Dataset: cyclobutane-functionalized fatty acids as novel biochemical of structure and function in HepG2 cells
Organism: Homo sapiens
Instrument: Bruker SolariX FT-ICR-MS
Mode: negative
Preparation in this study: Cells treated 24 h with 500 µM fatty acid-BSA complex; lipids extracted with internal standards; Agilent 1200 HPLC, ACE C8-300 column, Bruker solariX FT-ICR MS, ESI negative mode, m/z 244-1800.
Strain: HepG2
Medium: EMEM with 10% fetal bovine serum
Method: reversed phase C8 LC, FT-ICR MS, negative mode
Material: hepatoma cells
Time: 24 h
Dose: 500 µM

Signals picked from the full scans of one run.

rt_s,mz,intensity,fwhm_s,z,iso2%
1401,908.568,3.3e5,14,1,-
1403,802.503,4.3e5,15,1,-
1403,956.531,2.5e5,9,1,-
1404,907.565,5.7e5,14,-,-
1404,881.493,1.9e5,8,-,-
1406,751.555,6.3e5,19,-,-
1406,931.563,3.8e5,13,1,-
1407,774.509,3.9e5,45,-,-
1407,791.524,2.6e5,10,1,-
1408,828.517,2.2e5,10,1,-
1408,832.586,1.9e5,73,-,-
1410,775.513,1.8e5,56,-,-
1411,748.495,4.1e5,51,-,-
1411,879.535,3.9e5,12,1,21
1412,757.503,2.0e5,18,-,-
1412,834.543,1.7e5,12,1,-
1414,807.574,4.6e5,116,-,-
1415,753.571,3.8e5,16,1,-
1416,749.498,2.4e5,35,-,-
1416,756.500,4.5e5,11,-,-
1419,655.502,3.3e5,18,-,-
1419,704.471,2.3e5,10,1,-
1419,722.481,1.9e5,39,-,-
1421,804.519,8.4e5,18,1,14
1422,808.528,5.2e5,17,1,-
1422,797.513,1.9e5,12,1,-
1423,681.516,1.9e5,19,1,-
1424,857.494,1.3e6,9,1,14
1426,905.549,8.6e5,9,1,-
1428,831.536,3.8e5,16,-,-
1429,883.509,2.0e6,11,1,15
1429,758.515,1.2e6,16,1,-
1429,807.480,1.8e5,19,-,-
1431,830.532,6.0e5,21,-,-
1432,806.476,3.3e5,13,-,-
1433,833.495,4.9e5,13,1,-
1433,627.472,2.3e5,31,-,-
1433,760.519,1.9e5,15,-,-
1436,832.491,2.4e5,12,-,-
1436,873.580,1.9e5,56,-,-
1437,679.501,2.5e5,22,1,-
1438,806.570,8.7e5,178,-,-
1439,872.577,3.3e5,38,-,-
1439,850.536,3.0e5,37,1,-
1440,810.544,2.6e5,17,1,-
1441,760.473,5.1e5,10,1,-
1441,846.563,9.9e5,57,1,-
1442,871.509,1.8e5,14,-,-
1443,907.564,1.1e6,14,1,19
1443,653.486,3.5e5,30,1,-
1445,832.548,1.5e6,20,1,14
1447,745.484,2.4e5,9,1,-
1449,732.501,4.1e5,24,1,-
1449,984.561,2.2e5,13,1,-
1450,877.190,4.4e5,10,-,-
1450,717.491,2.0e5,20,-,-
1450,760.531,1.4e6,15,1,12
1451,782.478,1.9e5,10,-,-
1452,909.522,4.6e5,8,1,-
1452,878.191,3.2e5,9,1,49
1453,788.552,3.1e5,20,-,-
1454,710.460,1.8e5,13,-,-
1454,731.506,1.7e5,17,-,-
1456,786.546,2.0e6,16,1,-
1458,773.514,5.3e5,9,1,-
1458,733.533,1.7e5,60,-,-
1459,554.469,2.1e5,11,1,-
1460,859.510,2.0e6,10,1,17
1460,922.583,6.3e5,10,1,21
1460,874.593,6.1e5,82,-,-
1460,684.535,5.1e5,13,-,-
1461,732.465,3.6e5,17,-,-
1461,295.196,1.8e5,5,-,-
1463,830.532,5.5e5,27,-,-
1464,736.475,1.3e6,13,1,-
1464,683.532,1.1e6,13,-,-
1464,580.484,1.9e5,13,-,-
1465,655.502,7.0e5,14,1,-
1465,799.528,2.0e5,8,-,-
1467,295.196,5.2e5,5,-,-
1467,758.515,1.4e6,20,1,-
1468,709.546,7.6e5,13,1,14
1469,1771.980,2.4e5,8,1,-
1470,885.524,1.2e7,10,1,16
1470,442.786,1.7e5,10,2,-
1471,835.511,1.2e6,13,1,16
1471,295.196,7.1e5,7,3,-
1472,760.547,2.6e5,25,-,-
1472,758.480,2.4e5,19,1,-
1473,631.518,2.1e5,30,-,-
1474,686.462,4.6e5,11,-,-
1475,784.530,1.9e6,13,1,-
1475,906.588,3.6e5,9,1,-
1476,800.524,2.6e5,130,-,-
1476,861.526,2.1e6,15,1,18
1476,681.516,1.1e6,18,1,-
1477,784.511,1.7e5,14,-,-
1481,849.582,8.9e5,116,-,-
1482,696.283,3.3e5,10,1,-
1482,784.495,2.2e5,28,-,-
1483,760.531,2.8e6,16,1,12
1483,744.545,4.3e5,9,1,-
1483,633.534,2.0e5,21,-,-
1484,832.548,1.3e6,19,1,15
1484,707.531,7.3e5,21,1,-
1484,899.539,2.3e5,13,1,-
1485,858.562,3.2e5,13,-,-
1486,873.525,5.3e5,11,1,23
1486,911.538,4.0e5,10,1,-
1488,747.500,3.3e6,10,1,10
1488,249.182,1.8e5,10,3,-
1490,786.545,5.2e6,18,1,12
1490,834.506,1.7e6,16,-,-
1490,262.198,3.2e5,17,3,-
1491,683.532,1.4e6,12,1,15
1491,710.550,3.6e5,13,-,-
1492,1012.591,2.9e5,11,1,-
1492,750.489,2.1e5,12,-,-
1493,254.179,1.9e5,12,3,-
1494,762.489,3.4e6,11,1,12
1495,773.514,2.6e5,13,-,-
1496,709.546,6.9e5,14,-,-
1497,788.503,3.7e6,12,1,15
1497,262.851,2.1e5,12,3,-
1499,913.553,4.1e5,13,1,24
1500,848.579,1.8e6,118,-,-
1500,295.868,2.9e5,11,-,-
1501,951.204,4.5e5,9,1,67
1501,850.585,3.3e5,94,-,-
1501,645.437,1.7e5,22,-,-
1502,875.596,3.3e5,91,-,-
1502,296.202,3.1e5,5,-,-
1505,711.562,2.0e5,13,-,-
1506,887.540,1.5e7,9,1,15
1506,295.868,8.8e5,9,3,-
1506,1776.010,2.8e5,6,1,60
1506,443.793,2.1e5,9,2,-
1507,582.500,1.7e6,12,1,11
1507,712.476,5.0e5,15,1,-
1507,1653.011,1.8e5,13,1,-
1510,599.489,1.9e5,10,-,-
1511,788.560,6.0e5,16,-,-
1511,950.612,4.1e5,9,1,-
1512,810.508,6.2e5,16,-,-
1512,875.541,5.7e5,9,1,13
1513,901.554,5.3e5,13,1,-
1513,254.850,3.7e5,6,-,-
1514,789.564,3.8e5,13,-,-
1517,738.490,1.2e7,13,1,11
1517,254.850,7.2e5,4,-,-
1517,246.178,7.2e5,13,3,-
1517,661.491,2.0e5,13,1,-
1517,369.262,1.9e5,12,2,-
1518,811.511,3.4e5,17,-,-
1518,561.479,2.4e5,15,-,-
1519,863.541,2.3e6,11,1,16
1519,1503.960,6.4e5,9,1,47
1519,1477.951,3.1e5,10,1,-
1519,739.468,2.0e5,11,-,-
1520,764.504,1.7e7,13,1,13
1520,254.851,9.8e5,9,3,-
1521,382.270,2.6e5,13,2,-
1521,1656.036,1.7e5,10,-,-
1522,760.495,1.3e6,25,-,-
1522,1529.979,7.6e5,10,1,46
1523,767.513,4.4e5,13,1,-
1523,832.489,2.4e5,13,1,-
1523,584.515,2.1e5,11,-,-
1524,1479.962,2.3e5,26,-,-
1525,724.313,9.2e5,11,1,-
1525,611.477,4.2e5,12,1,-
1525,762.500,1.7e5,22,-,-
1526,1453.952,1.9e5,16,1,-
1528,1066.634,1.0e6,8,1,21
1528,761.498,5.2e5,24,-,-
1529,1003.749,7.1e5,16,1,-
1529,1040.620,6.7e5,9,1,24
1529,637.492,4.5e5,13,1,24
1531,688.477,2.9e6,15,1,9
1531,715.474,2.3e5,16,-,-
1532,827.541,7.3e5,66,-,-
1532,787.513,5.5e5,18,-,-
1532,711.562,2.4e5,13,1,-
1533,889.531,2.9e5,16,-,-
1533,663.506,2.4e5,24,-,-
1533,1480.966,1.7e5,23,-,-
1534,915.569,6.1e5,15,-,-
1534,999.717,3.9e5,18,1,-
1534,1403.940,1.9e5,9,-,-
1535,889.555,3.3e6,18,1,16
1535,786.509,1.1e6,21,-,-
1535,853.556,3.4e5,62,-,-
1535,828.545,2.5e5,38,-,-
1536,714.492,9.5e6,15,1,12
1536,775.530,1.7e6,10,1,10
1536,836.522,6.4e5,21,1,23
1536,238.178,6.0e5,14,3,-
1536,296.540,1.9e5,19,3,-
1536,916.573,3.5e5,14,1,-
1536,1429.951,2.7e5,14,1,67
